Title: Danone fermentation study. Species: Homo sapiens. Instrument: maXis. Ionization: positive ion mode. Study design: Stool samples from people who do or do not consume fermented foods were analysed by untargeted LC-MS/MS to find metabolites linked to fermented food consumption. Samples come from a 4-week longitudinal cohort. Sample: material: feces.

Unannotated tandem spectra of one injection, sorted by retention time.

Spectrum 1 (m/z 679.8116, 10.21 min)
peaks = {87.046: 4, 175.132: 5, 337.104: 45, 338.107: 7, 365.136: 100, 366.139: 25, 367.144: 4, 676.791: 5, 677.128: 7, 677.410: 19}

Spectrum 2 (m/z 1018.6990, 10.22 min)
peaks = {87.043: 6, 99.078: 2, 117.090: 5, 679.474: 2, 995.184: 4, 1015.213: 11, 1015.705: 11, 1016.225: 15, 1016.726: 16, 1018.701: 100}

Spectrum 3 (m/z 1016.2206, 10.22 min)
peaks = {87.045: 100, 157.123: 52, 203.125: 35, 621.403: 45, 738.495: 32, 931.124: 37, 994.706: 34, 995.176: 44, 1013.740: 47, 1016.217: 77}

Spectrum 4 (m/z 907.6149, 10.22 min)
peaks = {597.410: 8, 687.140: 9, 884.607: 13, 885.122: 15, 903.112: 19, 903.620: 15, 904.617: 15, 905.138: 23, 905.641: 42, 907.618: 100}

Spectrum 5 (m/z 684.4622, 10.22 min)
peaks = {81.031: 60, 87.042: 100, 117.093: 63, 186.121: 64, 244.168: 48, 267.176: 58, 273.181: 49, 325.218: 62, 621.414: 62, 684.472: 67}

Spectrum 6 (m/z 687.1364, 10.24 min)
peaks = {87.043: 4, 99.081: 3, 117.090: 6, 233.174: 4, 325.222: 4, 684.464: 4, 684.803: 5, 685.149: 6, 685.436: 34, 687.137: 100}

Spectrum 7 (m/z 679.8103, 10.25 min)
peaks = {81.031: 6, 117.091: 10, 337.105: 61, 338.107: 11, 365.136: 100, 366.141: 23, 367.136: 7, 438.287: 5, 663.452: 7, 677.412: 17}

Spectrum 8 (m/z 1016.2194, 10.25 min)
peaks = {87.044: 22, 117.089: 15, 175.134: 19, 795.528: 14, 994.675: 29, 995.178: 28, 1012.750: 20, 1013.222: 18, 1013.737: 25, 1016.218: 100}

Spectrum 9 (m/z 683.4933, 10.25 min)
peaks = {81.030: 41, 87.044: 54, 247.828: 55, 337.102: 64, 338.107: 41, 365.135: 100, 366.138: 77, 663.453: 71, 664.456: 47, 679.459: 53}

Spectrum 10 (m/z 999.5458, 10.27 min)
peaks = {337.104: 100, 338.109: 13, 685.433: 18, 686.440: 6}

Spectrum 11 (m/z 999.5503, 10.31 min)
peaks = {337.049: 2, 337.105: 100, 338.106: 23, 339.107: 2, 685.437: 21, 686.441: 8, 999.553: 3}

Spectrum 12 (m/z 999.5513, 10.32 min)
peaks = {337.105: 100, 338.109: 24, 339.114: 3, 685.437: 16, 686.436: 5, 999.547: 3}

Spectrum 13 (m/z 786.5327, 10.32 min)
peaks = {123.090: 9, 124.086: 100, 125.088: 12, 783.024: 9, 783.195: 11, 783.537: 28, 783.874: 47, 784.211: 26, 784.546: 19, 786.537: 45}

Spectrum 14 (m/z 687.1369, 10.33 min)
peaks = {99.079: 2, 117.091: 2, 305.871: 2, 679.467: 2, 685.152: 3, 685.436: 100, 687.139: 66}

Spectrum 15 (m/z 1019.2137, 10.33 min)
peaks = {117.092: 3, 621.419: 3, 737.496: 3, 1015.202: 6, 1015.697: 6, 1016.227: 14, 1016.728: 9, 1017.229: 6, 1017.684: 25, 1019.210: 100}

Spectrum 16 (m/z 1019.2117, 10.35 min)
peaks = {679.461: 3, 737.487: 2, 795.548: 3, 1015.203: 6, 1015.697: 8, 1016.232: 16, 1016.728: 14, 1017.233: 9, 1017.683: 28, 1019.212: 100}

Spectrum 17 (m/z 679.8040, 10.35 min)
peaks = {337.103: 49, 365.135: 100, 366.137: 22, 439.204: 13, 495.263: 16, 551.326: 19, 607.388: 17, 663.453: 43, 664.454: 12, 677.414: 22}

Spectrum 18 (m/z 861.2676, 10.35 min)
peaks = {380.746: 5, 409.264: 6, 583.898: 5, 802.892: 8, 857.663: 14, 858.602: 11, 858.924: 8, 859.281: 14, 859.618: 23, 861.265: 100}

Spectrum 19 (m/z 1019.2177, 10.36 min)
peaks = {621.417: 3, 737.502: 4, 795.553: 3, 1015.212: 4, 1015.705: 5, 1016.229: 14, 1016.734: 13, 1017.237: 11, 1017.686: 23, 1019.213: 100}

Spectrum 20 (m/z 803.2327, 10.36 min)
peaks = {81.031: 5, 87.042: 4, 186.122: 5, 467.811: 4, 786.874: 4, 800.554: 14, 800.890: 14, 801.232: 16, 801.565: 23, 803.222: 100}

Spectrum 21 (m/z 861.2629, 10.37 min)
peaks = {803.221: 6, 803.559: 7, 853.583: 8, 857.669: 16, 858.602: 8, 858.936: 7, 859.265: 9, 859.536: 7, 859.614: 27, 861.270: 100}

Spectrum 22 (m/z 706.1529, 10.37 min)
peaks = {186.122: 4, 365.136: 100, 366.136: 13, 686.806: 17, 687.139: 16, 687.484: 8, 688.128: 4, 704.161: 6, 704.489: 10, 706.145: 40}

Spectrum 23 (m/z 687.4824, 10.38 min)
peaks = {99.081: 4, 117.093: 3, 175.133: 3, 186.123: 3, 267.178: 3, 447.295: 4, 679.462: 5, 685.148: 6, 685.438: 100, 685.823: 4}

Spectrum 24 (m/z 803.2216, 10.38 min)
peaks = {87.044: 18, 117.094: 6, 233.170: 6, 389.253: 7, 799.615: 7, 800.565: 11, 800.901: 11, 801.224: 17, 801.572: 30, 803.225: 100}

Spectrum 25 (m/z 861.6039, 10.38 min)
peaks = {117.091: 12, 447.300: 7, 857.666: 18, 858.675: 12, 858.924: 8, 859.274: 21, 859.622: 27, 859.691: 8, 859.949: 30, 861.602: 100}

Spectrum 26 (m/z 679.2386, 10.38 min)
peaks = {247.831: 6, 337.103: 39, 338.108: 10, 365.136: 100, 366.140: 15, 495.266: 9, 607.391: 12, 663.456: 21, 664.455: 8, 677.414: 20}

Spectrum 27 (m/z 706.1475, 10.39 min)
peaks = {87.046: 7, 365.138: 100, 366.142: 22, 686.809: 13, 687.142: 18, 687.474: 7, 703.816: 7, 704.149: 9, 704.468: 12, 706.148: 61}

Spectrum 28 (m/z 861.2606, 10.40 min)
peaks = {795.537: 7, 841.913: 5, 857.668: 16, 858.601: 8, 858.666: 11, 858.912: 6, 859.284: 16, 859.617: 19, 859.712: 7, 861.262: 100}

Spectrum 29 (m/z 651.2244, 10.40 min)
peaks = {337.001: 2, 337.105: 100, 338.106: 16, 647.439: 5, 648.104: 4, 648.442: 8, 649.401: 2}

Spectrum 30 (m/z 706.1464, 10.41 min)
peaks = {87.042: 9, 117.091: 9, 365.135: 100, 366.132: 14, 686.807: 17, 687.147: 13, 703.814: 10, 704.148: 14, 704.488: 25, 706.144: 94}

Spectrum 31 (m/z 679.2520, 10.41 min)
peaks = {247.831: 8, 337.104: 40, 338.110: 9, 365.136: 100, 366.140: 23, 439.205: 7, 495.263: 6, 663.450: 14, 664.457: 5, 677.407: 24}

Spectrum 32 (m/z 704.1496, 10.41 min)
peaks = {81.032: 14, 87.043: 11, 117.091: 11, 325.214: 11, 337.103: 13, 365.136: 100, 366.134: 23, 702.149: 10, 702.504: 11, 704.147: 20}

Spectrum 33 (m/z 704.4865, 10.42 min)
peaks = {87.044: 16, 117.093: 11, 186.120: 8, 233.173: 8, 337.109: 10, 365.135: 100, 366.141: 12, 687.151: 10, 702.486: 10, 704.486: 24}

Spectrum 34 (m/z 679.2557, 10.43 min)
peaks = {337.104: 54, 338.106: 8, 365.136: 100, 366.137: 19, 439.203: 7, 495.262: 7, 607.391: 8, 663.455: 15, 664.451: 6, 677.402: 15}

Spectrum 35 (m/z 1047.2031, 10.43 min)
peaks = {87.044: 10, 911.611: 6, 960.648: 6, 962.146: 6, 1018.198: 6, 1023.696: 10, 1044.230: 13, 1044.721: 15, 1045.252: 17, 1047.209: 100}

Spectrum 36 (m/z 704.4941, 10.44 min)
peaks = {81.029: 9, 87.043: 12, 117.092: 9, 244.162: 8, 287.186: 9, 365.136: 100, 366.134: 7, 698.825: 7, 701.987: 7, 702.503: 9}

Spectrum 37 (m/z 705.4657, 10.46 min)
peaks = {87.044: 14, 115.074: 6, 175.134: 8, 186.124: 6, 200.124: 6, 229.147: 6, 365.136: 47, 366.137: 10, 703.817: 14, 705.468: 100}

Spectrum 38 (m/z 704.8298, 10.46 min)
peaks = {81.029: 14, 87.045: 45, 117.089: 18, 175.134: 15, 200.122: 14, 229.141: 13, 267.176: 13, 365.137: 100, 366.136: 12, 704.834: 20}

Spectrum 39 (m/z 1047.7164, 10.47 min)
peaks = {81.031: 3, 87.045: 11, 559.524: 5, 1023.710: 5, 1024.212: 5, 1044.236: 15, 1044.730: 20, 1045.236: 22, 1045.751: 11, 1047.717: 100}

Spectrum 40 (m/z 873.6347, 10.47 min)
peaks = {99.080: 4, 309.281: 4, 337.105: 5, 559.518: 100, 560.518: 41, 561.524: 7, 562.525: 4, 870.107: 5, 870.611: 4, 871.606: 4}

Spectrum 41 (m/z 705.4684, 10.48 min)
peaks = {81.031: 7, 87.042: 11, 99.080: 8, 117.091: 19, 157.125: 7, 215.145: 7, 365.136: 61, 366.136: 11, 703.813: 26, 705.467: 100}

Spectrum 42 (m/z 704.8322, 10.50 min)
peaks = {81.031: 23, 87.045: 53, 117.091: 30, 175.134: 23, 247.832: 21, 325.217: 28, 365.134: 100, 366.139: 21, 702.498: 24, 704.827: 72}

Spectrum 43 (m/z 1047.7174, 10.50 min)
peaks = {87.044: 13, 99.083: 3, 1023.699: 5, 1024.211: 5, 1024.713: 4, 1044.224: 16, 1044.741: 20, 1045.235: 15, 1045.747: 15, 1047.717: 100}

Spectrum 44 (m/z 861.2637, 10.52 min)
peaks = {117.091: 3, 467.307: 4, 795.536: 4, 853.596: 3, 857.668: 17, 858.687: 7, 859.275: 11, 859.614: 18, 859.675: 5, 861.263: 100}

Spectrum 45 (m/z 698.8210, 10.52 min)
peaks = {87.045: 81, 117.090: 66, 175.131: 70, 247.834: 65, 409.271: 53, 559.515: 100, 560.532: 50, 696.125: 55, 696.469: 86, 696.795: 51}

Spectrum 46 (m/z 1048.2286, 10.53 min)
peaks = {87.043: 6, 795.537: 3, 1024.192: 7, 1044.222: 11, 1044.724: 20, 1045.252: 14, 1045.745: 17, 1046.239: 6, 1046.700: 69, 1048.224: 100}

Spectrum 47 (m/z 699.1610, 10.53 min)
peaks = {81.031: 86, 117.091: 73, 175.133: 80, 273.186: 73, 438.293: 79, 447.291: 85, 505.334: 73, 559.511: 100, 560.519: 94, 696.467: 87}

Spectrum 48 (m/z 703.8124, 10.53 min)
peaks = {87.044: 66, 117.087: 34, 175.133: 27, 186.124: 23, 233.172: 26, 244.164: 23, 365.135: 100, 380.249: 20, 389.256: 21, 703.819: 21}

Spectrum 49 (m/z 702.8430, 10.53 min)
peaks = {87.043: 100, 99.079: 54, 117.092: 59, 175.132: 80, 267.174: 60, 365.136: 93, 505.334: 60, 563.378: 53, 679.449: 54, 699.471: 86}

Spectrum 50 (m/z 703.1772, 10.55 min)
peaks = {81.031: 42, 87.043: 37, 117.091: 48, 175.132: 55, 215.145: 36, 233.175: 36, 247.831: 48, 365.134: 100, 438.285: 35, 563.375: 34}

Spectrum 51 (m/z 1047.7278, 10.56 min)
peaks = {87.043: 4, 117.088: 3, 795.548: 3, 1024.202: 3, 1024.693: 3, 1044.220: 4, 1044.729: 12, 1045.241: 12, 1045.746: 14, 1047.723: 100}

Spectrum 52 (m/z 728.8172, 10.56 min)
peaks = {685.434: 100, 686.439: 47, 687.441: 12, 706.150: 24, 706.479: 18, 706.810: 17, 707.161: 15, 725.488: 24, 725.584: 11, 725.826: 11}

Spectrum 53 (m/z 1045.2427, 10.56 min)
peaks = {87.043: 50, 331.210: 21, 505.325: 20, 621.409: 22, 679.448: 23, 680.447: 22, 737.498: 24, 795.534: 25, 1023.698: 30, 1045.240: 100}

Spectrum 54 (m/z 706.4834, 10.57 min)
peaks = {117.091: 4, 215.144: 3, 247.832: 4, 365.135: 11, 366.139: 3, 679.458: 3, 704.151: 3, 704.491: 6, 704.829: 7, 706.484: 100}

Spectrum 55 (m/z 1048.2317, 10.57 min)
peaks = {87.042: 3, 117.090: 3, 505.331: 4, 1044.222: 5, 1044.713: 4, 1045.236: 10, 1045.749: 17, 1046.242: 9, 1046.702: 31, 1048.228: 100}

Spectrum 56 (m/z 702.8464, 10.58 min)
peaks = {81.031: 59, 87.044: 64, 99.081: 65, 117.091: 79, 365.136: 100, 447.296: 86, 496.324: 62, 505.329: 56, 699.477: 71, 699.975: 83}

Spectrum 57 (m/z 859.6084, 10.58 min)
peaks = {447.290: 22, 467.306: 28, 612.414: 25, 737.500: 22, 795.542: 22, 853.581: 37, 854.594: 19, 857.575: 20, 857.671: 100, 859.603: 97}

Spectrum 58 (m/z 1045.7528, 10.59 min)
peaks = {87.045: 21, 99.079: 23, 679.459: 18, 795.549: 21, 796.551: 19, 969.671: 17, 1042.250: 19, 1043.288: 17, 1044.228: 26, 1045.752: 100}

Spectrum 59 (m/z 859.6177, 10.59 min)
peaks = {389.256: 19, 438.284: 18, 467.316: 23, 505.335: 21, 525.850: 17, 583.392: 22, 803.571: 18, 857.667: 51, 857.954: 20, 859.616: 100}

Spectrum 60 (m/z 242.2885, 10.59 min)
peaks = {200.211: 100}

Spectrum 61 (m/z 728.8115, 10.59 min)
peaks = {685.434: 100, 686.436: 58, 706.156: 42, 706.483: 45, 706.823: 28, 707.160: 19, 725.144: 15, 725.490: 36, 725.820: 18, 726.151: 17}

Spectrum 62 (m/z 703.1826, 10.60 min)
peaks = {87.044: 33, 117.091: 68, 215.144: 47, 267.175: 42, 273.187: 39, 305.871: 35, 365.137: 100, 447.295: 38, 679.459: 46, 699.485: 46}

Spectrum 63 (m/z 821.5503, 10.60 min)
peaks = {203.126: 13, 337.106: 14, 802.872: 13, 803.547: 16, 816.233: 12, 818.605: 22, 819.120: 15, 819.594: 20, 819.901: 22, 821.559: 100}

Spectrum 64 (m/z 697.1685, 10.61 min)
peaks = {99.079: 55, 117.091: 93, 157.122: 63, 175.134: 73, 244.164: 67, 247.833: 81, 305.867: 83, 447.287: 100, 559.517: 99, 694.704: 61}

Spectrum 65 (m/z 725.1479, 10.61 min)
peaks = {685.433: 100, 686.435: 40, 687.440: 6, 706.152: 32, 706.483: 27, 706.813: 21, 721.506: 11, 722.525: 6, 723.160: 8, 725.154: 20}

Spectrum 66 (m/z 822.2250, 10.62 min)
peaks = {87.044: 42, 203.127: 17, 802.900: 15, 803.217: 16, 818.593: 22, 819.079: 10, 819.906: 33, 820.233: 71, 820.562: 36, 822.221: 100}

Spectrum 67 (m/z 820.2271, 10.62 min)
peaks = {87.043: 52, 706.147: 49, 816.065: 100, 816.517: 38, 816.566: 73, 817.560: 34, 818.064: 38, 818.242: 37, 818.606: 29, 820.239: 70}

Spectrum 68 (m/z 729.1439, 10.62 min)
peaks = {685.436: 100, 686.432: 48, 687.448: 18, 706.147: 32, 706.484: 45, 706.814: 24, 707.153: 17, 725.489: 28, 725.835: 36, 727.472: 38}

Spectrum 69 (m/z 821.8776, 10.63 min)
peaks = {87.045: 16, 200.118: 13, 203.129: 15, 337.104: 12, 685.437: 12, 803.225: 13, 803.558: 16, 819.911: 38, 820.235: 67, 821.882: 100}

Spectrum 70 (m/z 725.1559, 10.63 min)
peaks = {685.437: 100, 686.437: 38, 687.444: 13, 706.151: 48, 706.482: 39, 706.826: 19, 722.513: 18, 723.159: 16, 723.500: 12, 725.146: 72}

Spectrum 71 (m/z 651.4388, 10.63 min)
peaks = {117.090: 3, 337.105: 100, 338.110: 20, 339.107: 4, 648.108: 4, 648.440: 7, 648.775: 3, 649.386: 3, 649.424: 4, 651.445: 8}

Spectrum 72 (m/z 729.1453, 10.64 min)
peaks = {685.437: 100, 686.435: 61, 706.146: 38, 706.484: 36, 706.819: 34, 725.154: 24, 725.480: 45, 725.828: 43, 726.163: 25, 727.470: 49}

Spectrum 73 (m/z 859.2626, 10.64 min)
peaks = {157.106: 21, 389.253: 18, 438.286: 18, 447.291: 18, 496.332: 21, 496.830: 20, 679.462: 18, 853.596: 21, 857.665: 73, 859.275: 100}

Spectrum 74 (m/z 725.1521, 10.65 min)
peaks = {87.044: 34, 685.438: 100, 686.437: 45, 706.150: 27, 706.484: 40, 706.828: 22, 721.509: 10, 723.155: 11, 723.492: 17, 725.154: 67}

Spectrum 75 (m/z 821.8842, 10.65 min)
peaks = {87.046: 17, 117.091: 9, 706.806: 9, 807.570: 9, 818.246: 9, 818.582: 8, 819.581: 7, 819.893: 36, 820.232: 16, 821.885: 100}

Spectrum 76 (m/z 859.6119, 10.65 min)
peaks = {447.287: 20, 496.331: 21, 554.376: 24, 583.387: 21, 621.425: 22, 795.551: 28, 853.573: 19, 857.661: 43, 857.964: 30, 859.612: 100}

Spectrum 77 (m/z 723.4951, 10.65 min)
peaks = {87.044: 16, 267.178: 11, 315.202: 11, 685.437: 100, 686.441: 53, 706.145: 10, 719.584: 9, 720.461: 14, 720.817: 10, 721.503: 19}

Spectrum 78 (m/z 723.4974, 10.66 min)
peaks = {87.044: 13, 186.123: 11, 685.436: 100, 686.436: 23, 706.144: 22, 706.486: 11, 720.510: 11, 721.503: 33, 721.846: 10, 723.500: 34}

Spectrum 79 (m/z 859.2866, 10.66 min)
peaks = {117.091: 26, 233.178: 23, 447.294: 25, 525.353: 23, 525.857: 23, 612.918: 25, 641.436: 27, 795.558: 23, 857.653: 39, 859.275: 100}

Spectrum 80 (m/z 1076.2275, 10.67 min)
peaks = {87.044: 15, 706.471: 10, 1047.749: 12, 1048.216: 12, 1053.219: 15, 1073.226: 19, 1073.751: 28, 1074.189: 11, 1074.262: 20, 1076.225: 100}

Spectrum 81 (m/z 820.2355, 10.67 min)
peaks = {87.043: 41, 287.182: 30, 706.145: 29, 816.075: 54, 816.574: 31, 817.571: 41, 817.685: 25, 817.885: 26, 818.269: 26, 820.228: 100}

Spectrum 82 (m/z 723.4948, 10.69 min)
peaks = {87.044: 21, 186.123: 14, 287.188: 11, 685.437: 100, 686.436: 37, 706.151: 16, 706.481: 12, 721.510: 26, 721.847: 17, 723.496: 38}

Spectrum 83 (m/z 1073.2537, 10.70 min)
peaks = {87.044: 49, 158.965: 17, 247.029: 17, 362.941: 17, 414.263: 19, 801.577: 16, 1052.747: 23, 1053.727: 26, 1067.753: 19, 1073.257: 100}

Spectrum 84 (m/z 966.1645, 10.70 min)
peaks = {604.429: 65, 896.737: 68, 942.668: 86, 943.156: 100, 944.158: 68, 961.672: 92, 962.991: 92, 963.181: 94, 963.699: 67, 964.169: 84}

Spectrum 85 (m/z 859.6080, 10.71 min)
peaks = {117.093: 22, 389.256: 14, 438.287: 19, 438.798: 16, 496.333: 15, 505.333: 13, 796.548: 14, 857.584: 19, 857.667: 14, 859.614: 100}

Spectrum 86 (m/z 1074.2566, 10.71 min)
peaks = {203.131: 32, 707.471: 36, 1023.690: 48, 1052.714: 40, 1053.221: 43, 1053.725: 34, 1054.241: 36, 1071.285: 40, 1071.761: 51, 1074.261: 100}

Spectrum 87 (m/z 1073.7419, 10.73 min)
peaks = {81.029: 23, 87.043: 27, 157.106: 27, 233.174: 20, 1024.750: 20, 1053.223: 26, 1053.710: 50, 1070.781: 22, 1071.275: 28, 1073.750: 100}

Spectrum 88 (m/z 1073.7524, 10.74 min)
peaks = {87.044: 68, 101.095: 19, 258.165: 14, 591.955: 17, 902.626: 14, 1052.725: 23, 1053.204: 16, 1070.758: 31, 1071.249: 22, 1073.747: 100}

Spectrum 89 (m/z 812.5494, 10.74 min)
peaks = {87.044: 100, 117.090: 49, 244.172: 30, 283.265: 50, 337.103: 42, 755.348: 30, 791.528: 33, 791.986: 34, 810.570: 39, 812.554: 80}

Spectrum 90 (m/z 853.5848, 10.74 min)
peaks = {117.091: 32, 157.124: 19, 233.179: 20, 467.310: 47, 496.333: 24, 679.467: 20, 737.488: 18, 795.546: 20, 851.534: 100, 853.591: 47}

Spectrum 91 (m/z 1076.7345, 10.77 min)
peaks = {87.043: 5, 261.173: 5, 1053.225: 7, 1053.726: 4, 1073.243: 15, 1073.744: 22, 1074.259: 20, 1074.764: 14, 1075.061: 4, 1076.735: 100}

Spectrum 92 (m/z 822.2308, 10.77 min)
peaks = {379.255: 8, 399.305: 11, 445.281: 12, 452.306: 10, 806.209: 17, 819.605: 9, 819.904: 50, 820.239: 53, 820.566: 66, 822.228: 100}

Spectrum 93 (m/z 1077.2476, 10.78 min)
peaks = {87.043: 9, 1052.723: 8, 1053.726: 7, 1073.212: 9, 1073.759: 17, 1074.242: 16, 1074.756: 15, 1075.259: 8, 1075.727: 100, 1077.248: 85}

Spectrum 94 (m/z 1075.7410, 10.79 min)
peaks = {81.031: 29, 233.173: 21, 946.100: 19, 1027.734: 20, 1048.724: 26, 1052.732: 49, 1053.215: 49, 1053.741: 21, 1073.247: 100, 1073.756: 93}

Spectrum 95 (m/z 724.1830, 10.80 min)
peaks = {87.043: 41, 186.123: 19, 200.125: 19, 203.126: 18, 563.384: 14, 685.438: 100, 686.440: 42, 721.511: 19, 722.533: 16, 724.179: 47}

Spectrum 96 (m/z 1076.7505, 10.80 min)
peaks = {87.044: 7, 99.082: 6, 175.129: 7, 591.364: 6, 911.639: 7, 1073.263: 23, 1073.738: 18, 1074.273: 20, 1074.767: 13, 1076.744: 100}

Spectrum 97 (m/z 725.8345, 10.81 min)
peaks = {87.046: 7, 117.092: 4, 175.133: 4, 685.437: 18, 686.442: 7, 723.160: 8, 723.504: 8, 723.839: 12, 724.180: 10, 725.834: 100}

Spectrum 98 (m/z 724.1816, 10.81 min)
peaks = {81.031: 21, 87.045: 55, 101.093: 24, 117.093: 38, 447.292: 31, 496.333: 20, 679.467: 31, 685.435: 100, 686.441: 50, 724.175: 28}

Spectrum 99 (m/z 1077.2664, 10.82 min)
peaks = {87.044: 5, 203.130: 5, 1053.702: 6, 1073.251: 10, 1073.760: 13, 1074.265: 13, 1074.762: 6, 1075.271: 8, 1075.733: 49, 1077.252: 100}

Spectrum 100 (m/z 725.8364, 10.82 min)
peaks = {87.044: 5, 117.090: 4, 175.134: 4, 685.440: 12, 686.441: 5, 723.164: 9, 723.500: 6, 723.845: 9, 724.184: 11, 725.834: 100}
